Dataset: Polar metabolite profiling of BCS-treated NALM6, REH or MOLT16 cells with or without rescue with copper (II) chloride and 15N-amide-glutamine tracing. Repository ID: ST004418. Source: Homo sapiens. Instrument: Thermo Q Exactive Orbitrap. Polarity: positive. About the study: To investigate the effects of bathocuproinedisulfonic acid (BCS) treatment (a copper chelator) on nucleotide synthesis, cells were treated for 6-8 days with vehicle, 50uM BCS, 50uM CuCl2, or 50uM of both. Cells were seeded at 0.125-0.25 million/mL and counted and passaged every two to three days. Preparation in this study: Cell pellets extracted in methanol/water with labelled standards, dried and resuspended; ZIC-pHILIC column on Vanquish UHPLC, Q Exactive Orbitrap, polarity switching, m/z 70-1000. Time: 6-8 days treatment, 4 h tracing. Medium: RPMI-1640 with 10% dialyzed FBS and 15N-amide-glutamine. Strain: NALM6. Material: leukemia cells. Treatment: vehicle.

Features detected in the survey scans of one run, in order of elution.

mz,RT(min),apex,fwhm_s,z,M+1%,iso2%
155.045,3.91,1.2e5,49,-,-,-
201.087,3.91,6.7e4,7,-,-,-
350.155,3.91,6.3e4,6,-,-,-
255.097,3.93,9.3e4,26,-,-,-
216.196,3.93,6.9e4,13,-,-,-
73.076,3.95,6.5e5,4,-,-,-
101.071,3.95,6.4e5,4,-,-,-
97.076,3.95,5.8e5,4,-,-,-
140.082,3.95,5.6e5,4,-,-,-
151.098,3.95,4.4e5,6,-,-,-
136.087,3.95,3.9e5,4,-,-,-
111.092,3.95,3.0e5,13,-,-,-
170.093,3.95,2.6e5,9,-,-,-
138.066,3.95,2.5e5,7,-,-,-
152.082,3.95,2.4e5,7,-,-,-
175.098,3.95,2.1e5,7,-,-,-
126.066,3.95,2.0e5,12,-,-,-
190.108,3.95,2.0e5,7,-,-,-
165.114,3.95,1.9e5,9,-,-,-
99.055,3.95,1.6e5,22,-,-,-
721.503,3.95,1.5e5,146,-,-,-
227.103,3.95,1.3e5,45,-,-,-
164.082,3.95,1.3e5,10,-,-,-
129.102,3.95,1.1e5,36,-,-,-
258.107,3.95,1.1e5,22,-,-,-
180.078,3.95,1.0e5,9,-,-,-
506.256,3.95,9.0e4,41,-,-,-
396.198,3.95,7.6e4,30,-,-,-
231.097,3.95,7.5e4,28,-,-,-
90.547,3.95,7.0e4,12,-,-,-
781.550,3.95,6.9e4,15,-,-,-
203.103,3.95,6.7e4,13,-,-,-
371.313,3.95,6.6e4,12,-,-,-
135.102,3.95,6.3e4,12,-,-,-
446.002,3.98,3.9e5,7,-,-,-
122.071,3.98,3.5e5,6,-,-,-
126.103,3.98,2.7e5,12,-,-,-
153.114,3.98,2.0e5,9,-,-,-
284.069,3.98,1.1e5,9,-,-,-
537.193,3.98,9.2e4,158,-,-,-
131.082,3.98,8.8e4,12,-,-,-
187.071,3.98,8.6e4,41,-,-,-
294.115,3.98,7.4e4,46,-,-,-
270.096,4.00,9.7e4,33,-,-,-
450.972,4.00,8.6e4,55,-,-,-
206.083,4.03,1.6e5,25,-,-,-
362.156,4.03,7.9e4,64,-,-,-
237.163,4.03,7.5e4,39,-,-,-
791.558,4.03,6.6e4,23,-,-,-
295.210,4.03,6.3e4,12,-,-,-
449.980,4.05,1.4e5,65,-,-,-
337.101,4.05,1.2e5,33,-,-,-
778.567,4.05,6.9e4,10,-,-,-
800.611,4.05,6.0e4,13,-,-,-
139.050,4.08,2.6e5,39,-,-,-
445.935,4.08,2.5e5,58,-,-,-
157.061,4.08,2.3e5,28,-,-,-
443.040,4.08,1.0e5,42,-,-,-
237.196,4.08,8.8e4,28,-,-,-
90.547,4.10,8.6e4,9,-,-,-
792.549,4.10,8.1e4,23,-,-,-
235.007,4.10,6.6e4,13,-,-,-
304.050,4.10,6.1e4,9,-,-,-
162.076,4.12,6.2e5,60,-,-,-
446.009,4.12,5.1e5,68,-,-,-
139.053,4.12,1.4e5,20,-,-,-
146.118,4.12,6.1e4,9,-,-,-
259.080,4.15,8.8e4,12,-,-,-
767.570,4.15,6.9e4,10,-,-,-
130.050,4.17,3.5e5,25,-,-,-
843.940,4.17,2.6e5,44,-,-,-
260.075,4.17,9.9e4,60,-,-,-
84.620,4.17,8.0e4,16,-,-,-
303.070,4.20,2.4e5,28,-,-,-
157.097,4.20,2.1e5,32,-,-,-
394.287,4.20,8.3e4,10,-,-,-
350.155,4.20,6.8e4,32,-,-,-
491.983,4.22,3.7e5,192,-,-,-
112.039,4.22,1.5e5,36,-,-,-
73.076,4.24,2.1e5,17,-,-,-
217.082,4.24,1.4e5,23,-,-,-
180.066,4.24,9.6e4,28,-,-,-
138.062,4.24,9.0e4,10,-,-,-
796.579,4.24,8.5e4,10,-,-,-
218.138,4.27,1.8e5,28,-,-,-
90.547,4.27,9.3e4,17,-,-,-
254.107,4.27,7.1e4,20,-,-,-
413.993,4.29,6.5e5,19,-,-,-
844.941,4.29,1.4e5,26,-,-,-
210.134,4.29,7.8e4,12,-,-,-
194.118,4.29,7.2e4,32,-,-,-
276.070,4.29,6.6e4,12,-,-,-
89.071,4.32,8.7e4,30,-,-,-
199.072,4.32,8.6e4,19,-,-,-
243.049,4.32,8.2e4,16,-,-,-
158.190,4.34,1.3e5,49,-,-,-
264.078,4.34,6.6e4,13,-,-,-
286.091,4.37,1.9e5,26,-,-,-
283.092,4.37,1.5e5,23,-,-,-
281.098,4.37,1.0e5,28,-,-,-
